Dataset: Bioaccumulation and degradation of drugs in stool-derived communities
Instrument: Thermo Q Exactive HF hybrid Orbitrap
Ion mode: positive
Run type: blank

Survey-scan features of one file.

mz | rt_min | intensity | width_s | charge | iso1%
118.448 | 0.08 | 3.2e3 | 1 | - | -
206.722 | 0.09 | 3.5e3 | 4 | - | -
206.722 | 0.30 | 4.0e3 | 2 | - | -
137.107 | 0.34 | 9.7e5 | 1 | - | -
212.074 | 0.34 | 8.0e5 | 2 | - | -
130.098 | 0.34 | 7.3e5 | 1 | - | -
129.102 | 0.34 | 6.3e5 | 1 | - | -
147.977 | 0.34 | 4.9e5 | 2 | - | -
141.990 | 0.34 | 4.8e5 | 2 | - | -
96.962 | 0.34 | 4.1e5 | 2 | - | -
300.897 | 0.34 | 3.9e5 | 2 | - | -
112.967 | 0.34 | 3.7e5 | 1 | - | -
174.953 | 0.34 | 3.6e5 | 2 | - | -
142.123 | 0.34 | 3.4e5 | 2 | - | -
332.911 | 0.34 | 9.3e5 | 2 | - | -
291.885 | 0.34 | 8.8e5 | 2 | - | -
183.985 | 0.34 | 8.6e5 | 2 | - | -
341.924 | 0.34 | 7.9e5 | 2 | - | -
98.962 | 0.34 | 7.8e5 | 2 | - | -
300.921 | 0.34 | 7.8e5 | 1 | - | -
95.974 | 0.34 | 7.7e5 | 2 | - | -
462.727 | 0.34 | 6.7e5 | 1 | - | -
130.967 | 0.34 | 6.6e5 | 2 | - | -
432.836 | 0.34 | 6.3e5 | 1 | - | -
314.850 | 0.34 | 6.2e5 | 2 | - | -
160.970 | 0.34 | 5.9e5 | 1 | - | -
355.876 | 0.34 | 5.5e5 | 2 | - | -
309.895 | 0.34 | 5.1e5 | 1 | - | -
114.964 | 0.34 | 5.1e5 | 2 | - | -
210.058 | 0.34 | 4.9e5 | 1 | - | -
503.754 | 0.34 | 4.7e5 | 1 | - | -
130.050 | 0.34 | 4.3e5 | 2 | - | -
185.983 | 0.34 | 4.2e5 | 2 | - | -
334.808 | 0.34 | 4.1e5 | 1 | - | -
200.973 | 0.34 | 4.1e5 | 1 | - | -
114.956 | 0.34 | 3.8e5 | 1 | - | -
112.956 | 0.34 | 3.7e5 | 2 | - | -
318.908 | 0.34 | 3.7e5 | 1 | - | -
338.804 | 0.34 | 3.7e5 | 1 | - | -
368.794 | 0.34 | 3.6e5 | 1 | - | -
131.930 | 0.34 | 3.6e5 | 1 | - | -
118.968 | 0.34 | 3.3e5 | 1 | - | -
128.071 | 0.34 | 3.2e5 | 2 | - | -
96.972 | 0.34 | 3.1e5 | 2 | - | -
199.975 | 0.34 | 2.7e5 | 2 | - | -
192.138 | 0.34 | 2.6e5 | 2 | - | -
82.228 | 0.34 | 2.3e5 | 1 | - | -
100.957 | 0.34 | 2.3e5 | 1 | - | -
110.520 | 0.34 | 2.1e5 | 1 | - | -
146.949 | 0.34 | 2.0e5 | 1 | - | -
142.991 | 0.35 | 9.5e5 | 4 | - | -
125.972 | 0.35 | 6.8e5 | 2 | - | -
177.980 | 0.35 | 5.2e5 | 1 | - | -
120.066 | 0.35 | 5.2e5 | 2 | - | -
377.829 | 0.35 | 5.2e5 | 1 | - | -
313.929 | 0.35 | 4.4e5 | 2 | - | -
160.964 | 0.35 | 4.2e5 | 2 | - | -
141.929 | 0.35 | 3.0e5 | 2 | - | -
197.001 | 0.35 | 3.0e5 | 1 | - | -
218.154 | 0.35 | 2.9e5 | 2 | - | -
152.995 | 0.35 | 2.8e5 | 2 | - | -
195.157 | 0.35 | 2.6e5 | 2 | - | -
61.040 | 0.36 | 7.3e5 | 3 | - | -
129.959 | 0.36 | 6.7e5 | 2 | - | -
130.086 | 0.36 | 5.6e5 | 2 | - | -
175.119 | 0.36 | 5.2e5 | 2 | - | -
202.123 | 0.36 | 5.1e5 | 2 | - | -
89.060 | 0.36 | 4.6e5 | 2 | - | -
158.154 | 0.36 | 3.9e5 | 2 | - | -
123.092 | 0.36 | 3.1e5 | 1 | - | -
354.932 | 0.36 | 2.6e5 | 1 | - | -
433.819 | 0.36 | 8.5e5 | 2 | - | -
112.018 | 0.36 | 8.3e5 | 3 | - | -
201.991 | 0.36 | 8.0e5 | 2 | - | -
116.144 | 0.36 | 7.3e5 | 2 | - | -
137.000 | 0.36 | 5.8e5 | 2 | - | -
70.066 | 0.36 | 5.0e5 | 2 | - | -
402.358 | 0.38 | 9.0e5 | 2 | - | -
351.326 | 0.38 | 8.7e5 | 2 | - | -
386.327 | 0.38 | 8.3e5 | 2 | - | -
458.384 | 0.38 | 8.0e5 | 2 | - | -
151.148 | 0.38 | 8.0e5 | 3 | - | -
358.202 | 0.38 | 8.0e5 | 2 | - | -
400.306 | 0.38 | 9.5e5 | 2 | - | -
293.175 | 0.38 | 9.4e5 | 3 | - | -
472.363 | 0.38 | 7.5e5 | 2 | - | -
504.317 | 0.38 | 7.0e5 | 4 | - | -
390.285 | 0.39 | 9.7e5 | 2 | - | -
532.312 | 0.39 | 9.6e5 | 3 | - | -
458.312 | 0.39 | 9.0e5 | 2 | - | -
443.264 | 0.39 | 8.3e5 | 3 | - | -
474.306 | 0.39 | 9.8e5 | 3 | - | -
353.269 | 0.39 | 9.5e5 | 2 | - | -
147.117 | 0.39 | 8.9e5 | 2 | - | -
133.101 | 0.39 | 8.4e5 | 3 | - | -
444.259 | 0.39 | 8.3e5 | 3 | - | -
279.159 | 0.39 | 7.5e5 | 2 | - | -
460.327 | 0.39 | 7.4e5 | 2 | - | -
350.254 | 0.41 | 9.2e5 | 3 | - | -
329.233 | 0.41 | 8.4e5 | 2 | - | -
234.170 | 0.41 | 7.7e5 | 3 | - | -
385.184 | 0.41 | 8.8e5 | 3 | - | -
518.297 | 0.41 | 6.9e5 | 3 | - | -
267.122 | 0.41 | 5.6e5 | 3 | - | -
504.281 | 0.42 | 9.7e5 | 3 | - | -
492.317 | 0.42 | 9.5e5 | 2 | - | -
457.279 | 0.42 | 9.3e5 | 2 | - | -
510.292 | 0.42 | 9.3e5 | 3 | - | -
343.175 | 0.42 | 8.9e5 | 4 | - | -
85.029 | 0.42 | 8.8e5 | 3 | - | -
476.249 | 0.42 | 8.7e5 | 3 | - | -
339.181 | 0.42 | 8.2e5 | 2 | - | -
391.252 | 0.42 | 7.7e5 | 2 | - | -
317.159 | 0.42 | 7.4e5 | 2 | - | -
338.181 | 0.42 | 7.1e5 | 2 | - | -
167.070 | 0.43 | 9.6e5 | 3 | - | -
401.218 | 0.43 | 9.2e5 | 2 | - | -
247.154 | 0.43 | 9.1e5 | 1 | - | -
275.149 | 0.43 | 8.9e5 | 2 | - | -
387.201 | 0.43 | 8.7e5 | 1 | - | -
83.050 | 0.43 | 8.1e5 | 2 | - | -
382.207 | 0.43 | 8.0e5 | 2 | - | -
520.312 | 0.43 | 7.7e5 | 5 | - | -
355.175 | 0.43 | 7.5e5 | 2 | - | -
436.218 | 0.43 | 7.0e5 | 2 | - | -
142.959 | 0.43 | 6.1e5 | 2 | - | -
217.107 | 0.43 | 7.9e5 | 2 | - | -
289.889 | 0.43 | 6.9e5 | 3 | - | -
410.275 | 0.44 | 9.3e5 | 6 | - | -
285.894 | 0.44 | 8.1e5 | 3 | - | -
456.281 | 0.44 | 6.5e5 | 1 | - | -
113.108 | 0.45 | 5.5e5 | 13 | - | -
210.197 | 0.45 | 5.1e5 | 8 | - | -
199.975 | 0.46 | 4.1e5 | 2 | - | -
174.953 | 0.46 | 3.7e5 | 7 | - | -
248.113 | 0.46 | 3.4e5 | 2 | - | -
283.116 | 0.46 | 2.8e5 | 5 | - | -
309.131 | 0.46 | 2.5e5 | 2 | - | -
157.134 | 0.46 | 2.0e5 | 11 | - | -
371.947 | 0.47 | 7.8e5 | 2 | - | -
184.181 | 0.47 | 3.2e5 | 7 | - | -
295.115 | 0.47 | 3.1e5 | 3 | - | -
147.984 | 0.47 | 4.9e5 | 15 | - | -
147.113 | 0.47 | 4.7e5 | 3 | - | -
175.119 | 0.47 | 4.6e5 | 4 | - | -
167.154 | 0.47 | 3.9e5 | 7 | - | -
64.016 | 0.47 | 3.6e5 | 17 | - | -
244.027 | 0.47 | 3.3e5 | 2 | - | -
185.165 | 0.47 | 3.2e5 | 5 | - | -
297.131 | 0.47 | 2.2e5 | 5 | - | -
357.131 | 0.47 | 2.1e5 | 3 | - | -
182.998 | 0.47 | 1.9e5 | 3 | - | -
318.908 | 0.47 | 1.7e5 | 4 | - | -
212.101 | 0.47 | 1.7e5 | 2 | - | -
426.270 | 0.48 | 2.2e5 | 5 | - | -
196.017 | 0.48 | 2.1e5 | 12 | - | -
311.147 | 0.49 | 2.0e5 | 6 | - | -
198.177 | 0.49 | 1.8e5 | 7 | - | -
128.107 | 0.49 | 1.6e5 | 4 | - | -
188.979 | 0.50 | 4.6e5 | 22 | - | -
121.966 | 0.50 | 3.6e5 | 18 | - | -
209.946 | 0.50 | 3.3e5 | 19 | - | -
216.095 | 0.50 | 1.8e5 | 10 | - | -
97.515 | 0.51 | 3.9e5 | 15 | - | -
75.100 | 0.51 | 3.9e5 | 45 | - | -
111.969 | 0.51 | 2.7e5 | 20 | - | -
84.045 | 0.51 | 2.6e5 | 112 | - | -
538.539 | 0.51 | 2.1e5 | 11 | - | -
77.999 | 0.51 | 1.9e5 | 11 | - | -
80.050 | 0.51 | 1.5e5 | 3 | - | -
227.092 | 0.52 | 4.2e5 | 2 | - | -
228.008 | 0.52 | 3.5e5 | 21 | - | -
305.218 | 0.52 | 1.8e5 | 3 | - | -
172.133 | 0.52 | 1.7e5 | 21 | - | -
379.216 | 0.52 | 1.4e5 | 2 | - | -
185.989 | 0.52 | 4.7e5 | 22 | - | -
341.924 | 0.52 | 4.4e5 | 18 | - | -
99.014 | 0.52 | 3.4e5 | 2 | - | -
99.513 | 0.52 | 3.3e5 | 8 | - | -
449.814 | 0.52 | 2.4e5 | 12 | - | -
155.994 | 0.52 | 1.7e5 | 6 | - | -
182.962 | 0.52 | 1.4e5 | 4 | - | -
142.991 | 0.53 | 4.2e5 | 21 | - | -
105.954 | 0.53 | 4.0e5 | 18 | - | -
298.074 | 0.53 | 3.7e5 | 2 | - | -
312.053 | 0.53 | 3.4e5 | 2 | - | -
130.967 | 0.53 | 2.3e5 | 21 | - | -
464.249 | 0.53 | 1.8e5 | 3 | - | -
271.117 | 0.53 | 1.7e5 | 4 | - | -
144.989 | 0.53 | 1.7e5 | 9 | - | -
259.118 | 0.53 | 1.5e5 | 5 | - | -
298.038 | 0.53 | 1.4e5 | 4 | - | -
114.965 | 0.53 | 1.2e5 | 13 | - | -
163.991 | 0.53 | 1.2e5 | 3 | - | -
181.015 | 0.54 | 3.4e5 | 15 | - | -
292.139 | 0.54 | 3.2e5 | 5 | - | -
161.970 | 0.54 | 2.6e5 | 11 | - | -
197.985 | 0.54 | 1.7e5 | 2 | - | -
100.510 | 0.54 | 1.5e5 | 8 | - | -
378.176 | 0.54 | 1.5e5 | 4 | - | -
173.001 | 0.54 | 1.4e5 | 13 | - | -
360.931 | 0.54 | 8.5e5 | 3 | - | -
172.006 | 0.54 | 6.6e5 | 2 | - | -
325.048 | 0.54 | 6.3e5 | 2 | - | -
212.037 | 0.54 | 4.9e5 | 2 | - | -
72.938 | 0.54 | 3.6e5 | 18 | - | -
236.150 | 0.54 | 3.5e5 | 4 | - | -
284.022 | 0.54 | 3.1e5 | 3 | - | -
116.082 | 0.54 | 2.6e5 | 2 | - | -
401.957 | 0.54 | 2.6e5 | 2 | - | -
239.011 | 0.54 | 2.5e5 | 2 | - | -
181.993 | 0.54 | 2.5e5 | 17 | - | -
429.952 | 0.54 | 2.4e5 | 3 | - | -
354.212 | 0.54 | 2.3e5 | 2 | - | -
261.006 | 0.54 | 2.2e5 | 2 | - | -
125.972 | 0.54 | 2.2e5 | 17 | - | -
277.165 | 0.54 | 2.1e5 | 3 | - | -
282.988 | 0.54 | 1.9e5 | 2 | - | -
300.202 | 0.54 | 1.8e5 | 7 | - | -
111.522 | 0.54 | 1.7e5 | 8 | - | -
111.985 | 0.54 | 1.7e5 | 4 | - | -
681.484 | 0.54 | 1.5e5 | 9 | - | -
424.218 | 0.54 | 1.1e5 | 4 | - | -
307.158 | 0.54 | 1.1e5 | 2 | - | -
195.123 | 0.55 | 4.9e5 | 25 | - | -
123.965 | 0.55 | 1.9e5 | 11 | - | -
501.882 | 0.55 | 1.5e5 | 3 | - | -
239.149 | 0.55 | 1.5e5 | 9 | - | -
190.119 | 0.56 | 7.4e5 | 3 | - | -
270.042 | 0.56 | 3.3e5 | 2 | - | -
95.974 | 0.56 | 1.9e5 | 16 | - | -
182.998 | 0.56 | 1.8e5 | 5 | - | -
98.962 | 0.56 | 1.4e5 | 15 | - | -
182.978 | 0.56 | 5.4e5 | 11 | - | -
182.976 | 0.56 | 4.9e5 | 15 | - | -
433.819 | 0.56 | 3.7e5 | 11 | - | -
212.101 | 0.56 | 2.2e5 | 3 | - | -
233.139 | 0.56 | 2.0e5 | 5 | - | -
182.970 | 0.56 | 1.5e5 | 5 | - | -
180.022 | 0.57 | 3.1e5 | 18 | - | -
182.022 | 0.57 | 2.7e5 | 11 | - | -
314.850 | 0.57 | 2.2e5 | 15 | - | -
152.995 | 0.57 | 2.2e5 | 20 | - | -
464.723 | 0.57 | 1.9e5 | 6 | - | -
183.000 | 0.57 | 1.9e5 | 9 | - | -
90.507 | 0.57 | 1.8e5 | 7 | - | -
141.990 | 0.57 | 1.1e5 | 10 | - | -
141.928 | 0.57 | 9.5e4 | 20 | - | -
80.021 | 0.58 | 3.7e5 | 4 | - | -
63.998 | 0.58 | 2.6e5 | 3 | - | -
304.892 | 0.58 | 1.7e5 | 13 | - | -
160.969 | 0.58 | 1.6e5 | 6 | - | -
157.035 | 0.58 | 5.6e5 | 3 | - | -
99.014 | 0.58 | 3.7e5 | 3 | - | -
126.075 | 0.58 | 3.0e5 | 15 | - | -
365.903 | 0.58 | 2.9e5 | 2 | - | -
217.977 | 0.58 | 2.3e5 | 3 | - | -
318.793 | 0.58 | 1.9e5 | 17 | - | -
61.011 | 0.58 | 1.5e5 | 4 | - | -
110.522 | 0.59 | 7.2e5 | 7 | - | -
505.750 | 0.59 | 2.8e5 | 14 | - | -
203.092 | 0.59 | 2.0e5 | 2 | - | -
96.962 | 0.59 | 1.6e5 | 15 | - | -
221.968 | 0.59 | 1.5e5 | 3 | - | -
133.061 | 0.59 | 1.4e5 | 15 | - | -
324.877 | 0.59 | 1.2e5 | 2 | - | -
256.027 | 0.60 | 5.0e5 | 2 | - | -
196.957 | 0.60 | 2.5e5 | 4 | - | -
187.985 | 0.60 | 1.9e5 | 11 | - | -
120.026 | 0.60 | 1.8e5 | 14 | - | -
396.978 | 0.60 | 1.8e5 | 2 | - | -
110.060 | 0.60 | 1.6e5 | 14 | - | -
366.798 | 0.60 | 1.5e5 | 9 | - | -
171.113 | 0.60 | 1.1e5 | 2 | - | -
298.038 | 0.60 | 1.1e5 | 4 | - | -
137.108 | 0.60 | 1.0e5 | 3 | - | -
106.050 | 0.60 | 4.5e5 | 28 | - | -
111.056 | 0.60 | 2.3e5 | 18 | - | -
137.988 | 0.60 | 2.0e5 | 21 | - | -
398.095 | 0.60 | 1.9e5 | 7 | - | -
175.983 | 0.60 | 1.8e5 | 4 | - | -
345.931 | 0.60 | 1.7e5 | 3 | - | -
120.048 | 0.60 | 1.7e5 | 4 | - | -
171.993 | 0.60 | 1.4e5 | 3 | - | -
142.086 | 0.60 | 1.3e5 | 3 | - | -
91.059 | 0.60 | 1.1e5 | 5 | - | -
223.054 | 0.60 | 1.1e5 | 88 | - | -
168.123 | 0.60 | 1.1e5 | 4 | - | -
68.994 | 0.60 | 1.0e5 | 9 | - | -
254.161 | 0.60 | 9.9e4 | 10 | - | -
136.112 | 0.61 | 4.5e5 | 5 | - | -
264.144 | 0.61 | 4.2e5 | 6 | - | -
98.072 | 0.61 | 3.4e5 | 8 | - | -
197.001 | 0.61 | 2.6e5 | 5 | - | -
342.064 | 0.61 | 1.8e5 | 5 | - | -
196.180 | 0.61 | 1.5e5 | 21 | - | -
159.149 | 0.61 | 1.4e5 | 12 | - | -
201.999 | 0.61 | 1.4e5 | 7 | - | -
127.087 | 0.61 | 1.1e5 | 5 | - | -
507.750 | 0.61 | 8.3e4 | 2 | - | -
364.798 | 0.62 | 1.9e5 | 5 | - | -
306.902 | 0.62 | 1.8e5 | 15 | - | -
300.921 | 0.62 | 1.8e5 | 13 | - | -
318.908 | 0.62 | 1.1e5 | 13 | - | -
478.823 | 0.62 | 1.1e5 | 7 | - | -
143.963 | 0.62 | 1.1e5 | 4 | - | -
125.060 | 0.62 | 1.0e5 | 2 | - | -
89.071 | 0.62 | 9.0e4 | 3 | - | -
196.156 | 0.62 | 7.1e4 | 5 | - | -
123.056 | 0.63 | 2.8e5 | 20 | - | -
107.518 | 0.63 | 2.1e5 | 9 | - | -
400.846 | 0.63 | 1.9e5 | 14 | - | -
336.803 | 0.63 | 1.9e5 | 11 | - | -
320.885 | 0.63 | 1.8e5 | 10 | - | -
357.824 | 0.63 | 1.7e5 | 12 | - | -
339.345 | 0.63 | 1.4e5 | 16 | - | -
139.050 | 0.63 | 1.3e5 | 29 | - | -
214.032 | 0.63 | 1.1e5 | 25 | - | -
141.139 | 0.63 | 1.0e5 | 8 | - | -
304.902 | 0.63 | 9.8e4 | 9 | - | -
139.999 | 0.63 | 3.4e5 | 25 | - | -
302.916 | 0.63 | 3.2e5 | 12 | - | -
99.014 | 0.63 | 3.2e5 | 3 | - | -
409.820 | 0.63 | 1.9e5 | 10 | - | -
144.989 | 0.63 | 1.3e5 | 4 | - | -
400.822 | 0.63 | 1.2e5 | 3 | - | -
256.176 | 0.63 | 1.1e5 | 4 | - | -
140.107 | 0.63 | 1.0e5 | 5 | - | -
82.228 | 0.63 | 9.7e4 | 11 | - | -
318.887 | 0.64 | 3.9e5 | 17 | - | -
355.876 | 0.64 | 3.9e5 | 15 | - | -
182.940 | 0.64 | 2.8e5 | 14 | - | -
124.076 | 0.64 | 2.7e5 | 5 | - | -
111.522 | 0.64 | 1.8e5 | 9 | - | -
200.972 | 0.64 | 1.1e5 | 8 | - | -
108.518 | 0.64 | 9.5e4 | 7 | - | -
156.991 | 0.64 | 7.6e4 | 3 | - | -
183.985 | 0.65 | 3.8e5 | 18 | - | -
222.017 | 0.65 | 1.3e5 | 4 | - | -
77.039 | 0.65 | 1.3e5 | 5 | - | -
163.965 | 0.65 | 1.1e5 | 6 | - | -
187.127 | 0.65 | 1.1e5 | 11 | - | -
109.076 | 0.65 | 1.1e5 | 4 | - | -
159.973 | 0.65 | 1.0e5 | 6 | - | -
300.897 | 0.65 | 9.8e4 | 3 | - | -
113.017 | 0.65 | 8.7e4 | 3 | - | -
357.877 | 0.65 | 8.4e4 | 4 | - | -
129.066 | 0.65 | 2.1e5 | 26 | - | -
108.045 | 0.65 | 1.1e5 | 9 | - | -
69.070 | 0.65 | 8.5e4 | 7 | - | -
82.229 | 0.65 | 8.1e4 | 4 | - | -
291.885 | 0.66 | 2.0e5 | 12 | - | -
205.017 | 0.66 | 1.8e5 | 18 | - | -
437.796 | 0.66 | 1.5e5 | 8 | - | -
94.066 | 0.66 | 1.3e5 | 14 | - | -
344.228 | 0.66 | 9.4e4 | 3 | - | -
292.139 | 0.66 | 9.3e4 | 5 | - | -
242.011 | 0.67 | 2.1e5 | 2 | - | -
73.085 | 0.67 | 1.2e5 | 14 | - | -
221.994 | 0.67 | 1.0e5 | 3 | - | -
507.749 | 0.67 | 9.6e4 | 2 | - | -
143.963 | 0.67 | 8.3e4 | 7 | - | -
99.014 | 0.67 | 2.7e5 | 5 | - | -
201.976 | 0.67 | 1.2e5 | 7 | - | -
183.681 | 0.67 | 9.8e4 | 6 | - | -
168.920 | 0.67 | 9.2e4 | 3 | - | -
174.128 | 0.67 | 8.6e4 | 10 | - | -
182.962 | 0.68 | 1.1e5 | 13 | - | -
235.119 | 0.68 | 1.1e5 | 4 | - | -
169.097 | 0.68 | 9.4e4 | 5 | - | -
170.097 | 0.68 | 9.3e4 | 78 | - | -
109.102 | 0.68 | 9.1e4 | 8 | - | -
304.917 | 0.69 | 1.4e5 | 6 | - | -
214.146 | 0.69 | 1.3e5 | 29 | - | -
372.978 | 0.69 | 1.1e5 | 11 | - | -
395.796 | 0.69 | 1.0e5 | 4 | - | -
276.897 | 0.69 | 1.0e5 | 7 | - | -
287.898 | 0.69 | 1.0e5 | 3 | - | -
137.107 | 0.69 | 9.9e4 | 5 | - | -
178.975 | 0.69 | 8.7e4 | 6 | - | -
133.032 | 0.69 | 8.5e4 | 5 | - | -
158.949 | 0.69 | 8.3e4 | 3 | - | -
199.975 | 0.70 | 6.7e5 | 6 | - | -
237.196 | 0.70 | 2.7e5 | 4 | - | -
198.177 | 0.70 | 2.0e5 | 5 | - | -
171.993 | 0.70 | 1.6e5 | 12 | - | -
155.118 | 0.70 | 1.4e5 | 7 | - | -
225.015 | 0.70 | 1.3e5 | 18 | - | -
160.973 | 0.70 | 1.2e5 | 18 | - | -
404.816 | 0.70 | 1.1e5 | 5 | - | -
114.967 | 0.70 | 9.1e4 | 7 | - | -
295.038 | 0.70 | 8.3e4 | 4 | - | -
103.055 | 0.70 | 7.9e4 | 3 | - | -
120.081 | 0.70 | 9.5e5 | 109 | - | -
182.976 | 0.70 | 4.4e5 | 26 | - | -
299.913 | 0.70 | 4.1e5 | 7 | - | -
294.191 | 0.70 | 1.2e5 | 8 | - | -
331.003 | 0.70 | 1.0e5 | 5 | - | -
202.975 | 0.70 | 9.0e4 | 7 | - | -
185.115 | 0.70 | 8.1e4 | 3 | - | -
